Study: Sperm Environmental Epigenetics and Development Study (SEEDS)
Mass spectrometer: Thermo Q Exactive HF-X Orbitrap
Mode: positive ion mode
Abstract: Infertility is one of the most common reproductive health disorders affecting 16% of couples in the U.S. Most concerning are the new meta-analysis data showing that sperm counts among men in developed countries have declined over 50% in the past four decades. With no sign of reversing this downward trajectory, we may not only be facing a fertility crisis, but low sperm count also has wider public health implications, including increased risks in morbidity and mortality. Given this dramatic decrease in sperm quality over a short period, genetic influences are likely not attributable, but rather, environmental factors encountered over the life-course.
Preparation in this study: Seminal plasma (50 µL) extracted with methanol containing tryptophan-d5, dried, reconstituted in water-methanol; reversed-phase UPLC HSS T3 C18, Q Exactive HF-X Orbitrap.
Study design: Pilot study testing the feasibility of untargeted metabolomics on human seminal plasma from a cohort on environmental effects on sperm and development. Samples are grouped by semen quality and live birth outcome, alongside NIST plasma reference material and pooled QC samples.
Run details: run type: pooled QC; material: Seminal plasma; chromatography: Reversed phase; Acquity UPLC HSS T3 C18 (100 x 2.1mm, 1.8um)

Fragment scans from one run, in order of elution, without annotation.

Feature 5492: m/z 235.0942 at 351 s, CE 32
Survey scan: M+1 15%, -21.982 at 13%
- large (>25%): 235.095
- medium (5-25%): 220.983, 207.054, 84.959, 69.903

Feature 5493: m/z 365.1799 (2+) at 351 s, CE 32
- large (>25%): 501.205, 70.065
- medium (5-25%): 502.206, 484.180, 473.215, 456.188, 387.165, 342.180, 299.632, 291.119, 285.638, 229.155, 86.097, 70.029
- small (<5%): 615.308, 386.181, 358.185, 342.686, 255.111, 115.086, 112.087, 71.069

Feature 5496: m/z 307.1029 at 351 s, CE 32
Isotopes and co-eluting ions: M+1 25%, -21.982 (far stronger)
- large (>25%): 307.103, 216.048
- medium (5-25%): 158.019
- small (<5%): 160.035, 149.068, 86.031, 85.028, 81.904, 63.025, 56.930

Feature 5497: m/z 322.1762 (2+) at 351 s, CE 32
- large (>25%): 315.192, 313.669, 313.171, 304.666, 304.167, 275.123, 247.106, 156.077, 110.071
- medium (5-25%): 297.182, 295.161, 293.135, 219.110, 218.868, 146.796, 82.207, 79.335, 67.447

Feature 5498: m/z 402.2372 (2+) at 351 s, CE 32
- large (>25%): 402.238, 110.071
- medium (5-25%): 666.412, 135.795, 129.102, 84.081, 78.201, 72.081, 67.664

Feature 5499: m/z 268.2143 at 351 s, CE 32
- large (>25%): 268.212, 218.169, 156.144, 112.111, 84.081

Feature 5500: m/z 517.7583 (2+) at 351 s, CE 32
- large (>25%): 201.124, 156.077, 136.076, 129.102, 110.072, 86.097, 84.081, 84.045, 72.081
- medium (5-25%): 719.880, 638.852, 638.351, 552.307, 551.805, 517.760, 490.265, 249.160, 216.099, 185.165, 130.051, 102.055, 101.071

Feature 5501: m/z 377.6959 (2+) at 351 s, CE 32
- large (>25%): 188.070, 70.065
- medium (5-25%): 215.834, 205.100, 113.072, 86.095, 74.765

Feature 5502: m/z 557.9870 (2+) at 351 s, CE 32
- large (>25%): 722.894, 722.408, 601.339, 231.098, 215.140, 203.103, 140.071, 129.102, 110.071, 101.071, 86.097, 84.081, 84.045
- medium (5-25%): 657.882, 551.799, 226.118, 185.165, 185.093, 168.066, 147.078, 130.050, 102.055

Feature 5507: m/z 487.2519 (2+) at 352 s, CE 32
- large (>25%): 760.388, 487.255, 214.118, 201.124, 186.124, 129.102, 120.081, 110.071, 106.049, 84.081, 72.081
- medium (5-25%): 869.392, 761.380, 661.306, 604.827, 229.116, 169.097, 141.102, 88.039, 86.097, 84.044, 70.065

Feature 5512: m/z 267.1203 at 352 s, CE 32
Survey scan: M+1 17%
- large (>25%): 267.120
- small (<5%): 213.847, 183.099, 144.151, 120.081, 107.011

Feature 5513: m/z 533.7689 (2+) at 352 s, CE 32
- large (>25%): 633.986, 533.768, 185.165, 129.102, 110.072, 86.097, 84.081, 84.044
- medium (5-25%): 633.673, 628.313, 627.985, 525.258, 524.764, 468.744, 213.159, 147.077, 140.070, 136.076, 130.050, 102.055, 101.071, 74.060

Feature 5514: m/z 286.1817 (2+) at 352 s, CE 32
- large (>25%): 189.071, 143.118, 116.071, 70.065
- medium (5-25%): 369.261, 256.177, 239.151, 203.103, 188.069, 171.113, 138.051, 86.096
- small (<5%): 341.265, 286.179, 277.177, 139.056, 72.081

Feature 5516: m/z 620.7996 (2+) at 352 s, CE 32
- large (>25%): 620.802, 110.071
- medium (5-25%): 956.486, 869.438, 643.280, 372.151, 285.119, 225.097, 201.124, 185.165, 173.129, 147.076, 129.102, 101.072, 86.097
- small (<5%): 756.706, 756.363, 612.291, 547.280, 254.122, 156.077, 130.050

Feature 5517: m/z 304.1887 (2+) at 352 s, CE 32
- large (>25%): 227.128, 85.029
- medium (5-25%): 125.096, 60.081
- small (<5%): 144.102, 143.107, 97.102

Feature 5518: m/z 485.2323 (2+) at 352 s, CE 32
- large (>25%): 478.576, 476.718, 421.183, 129.103, 110.072, 86.096, 84.081
- medium (5-25%): 812.956, 478.910, 476.231, 302.809, 302.741, 201.125, 102.055, 84.045, 72.081

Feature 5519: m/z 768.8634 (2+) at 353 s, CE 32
- large (>25%): 768.859, 155.093, 129.102, 110.071
- medium (5-25%): 957.448, 842.428, 759.857, 622.331, 604.314, 509.250, 503.280, 381.154, 363.139, 354.175, 352.159, 346.114, 334.149, 266.124, 249.098, 237.135, 209.139, 164.118

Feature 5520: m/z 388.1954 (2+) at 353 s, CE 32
- large (>25%): 492.595, 321.431, 129.102, 110.071, 86.096, 84.081
- medium (5-25%): 86.127

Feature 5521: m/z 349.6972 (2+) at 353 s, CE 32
- large (>25%): 389.217, 195.113, 70.065
- medium (5-25%): 486.257, 390.219, 331.187, 292.165, 261.061, 243.641, 213.122, 199.009, 181.116, 163.112, 132.588, 129.103, 126.054, 116.069, 110.071, 100.877, 84.081, 62.521

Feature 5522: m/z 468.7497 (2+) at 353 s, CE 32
- large (>25%): 468.749, 384.704, 147.077, 130.050, 110.071, 86.097, 70.065
- medium (5-25%): 425.215, 420.222, 385.204, 306.157, 266.122, 260.162, 209.103, 201.123, 169.097, 155.092, 141.103, 129.102, 101.071, 84.081, 84.044

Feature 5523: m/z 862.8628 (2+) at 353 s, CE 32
- large (>25%): 862.851
- medium (5-25%): 980.539, 962.356, 778.457, 777.459, 742.824, 661.274, 633.263, 284.140, 274.093, 261.062, 256.145, 204.087, 186.077, 129.102, 126.055
- small (<5%): 1152.048, 854.394, 848.374, 195.083, 167.036, 138.055

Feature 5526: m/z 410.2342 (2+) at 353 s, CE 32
- large (>25%): 410.231, 136.075, 84.081
- medium (5-25%): 523.805, 460.283, 442.274, 403.893, 401.724, 392.726, 294.169, 276.160, 229.137, 201.125, 195.089, 175.121, 147.113, 130.087, 130.067, 129.103, 110.072, 86.096, 84.044

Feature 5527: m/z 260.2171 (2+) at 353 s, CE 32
- large (>25%): 391.296, 251.704, 112.112, 84.081
- medium (5-25%): 462.369, 392.297, 374.270, 252.206, 251.199, 242.701, 227.939, 214.168, 213.961, 213.923, 203.940, 185.928, 183.913, 168.926, 87.033, 86.032, 85.029, 58.065

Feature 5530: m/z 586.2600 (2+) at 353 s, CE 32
- large (>25%): 586.262, 201.124
- medium (5-25%): 943.404, 714.335, 577.746, 577.269, 472.206, 462.246, 357.670, 253.093, 229.119, 175.119, 156.102, 110.072, 86.097
- small (<5%): 829.360, 578.259, 528.750, 472.712, 276.167, 158.092, 141.103

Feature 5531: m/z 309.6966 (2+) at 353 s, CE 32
- large (>25%): 309.697, 110.071
- medium (5-25%): 481.328, 436.308, 334.238, 300.691, 278.179, 264.182, 256.185, 156.078, 84.081
- small (<5%): 482.330, 463.318, 301.193, 287.188, 286.695, 278.684, 264.683, 255.181, 212.109, 130.086, 83.060

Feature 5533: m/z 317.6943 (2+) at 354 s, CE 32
- large (>25%): 317.695, 308.689, 299.683, 284.171, 110.071, 84.081
- medium (5-25%): 470.270, 442.266, 424.256, 333.206, 315.198, 309.189, 300.182, 297.187, 290.677, 266.161, 156.077, 147.113, 130.086, 129.102, 85.065, 85.028

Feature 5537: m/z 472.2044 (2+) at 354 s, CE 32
- large (>25%): 472.204, 463.691, 357.669, 110.071
- medium (5-25%): 714.330, 577.273, 464.192, 463.201, 462.247, 455.183, 454.690, 420.175, 415.184, 358.173, 253.093, 175.119, 158.092, 130.066, 88.040, 87.056, 86.097, 70.065

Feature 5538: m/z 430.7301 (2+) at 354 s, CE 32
- large (>25%): 474.263, 227.139, 129.103, 110.072, 86.097, 84.081
- medium (5-25%): 474.596, 470.741, 470.245, 468.924, 468.585, 436.247, 419.480, 414.976, 209.128, 166.087, 158.092, 156.078, 114.055, 112.112, 88.040, 84.044

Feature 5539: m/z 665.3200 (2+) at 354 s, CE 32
- large (>25%): 665.328, 656.315, 138.055, 129.103, 110.071
- medium (5-25%): 661.088, 656.823, 582.786, 490.221, 442.272, 204.086, 201.124, 186.078, 185.164, 168.067, 147.077, 144.066, 133.062, 132.103, 130.050, 126.055, 101.071

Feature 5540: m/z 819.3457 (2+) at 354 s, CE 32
- large (>25%): 819.340
- medium (5-25%): 557.737, 147.076, 130.050, 129.103
- small (<5%): 977.408, 962.372, 847.340, 810.836, 791.337, 699.309, 676.315, 661.265, 633.274, 338.134, 291.131, 274.097, 256.145, 204.095, 195.086, 187.071, 126.055
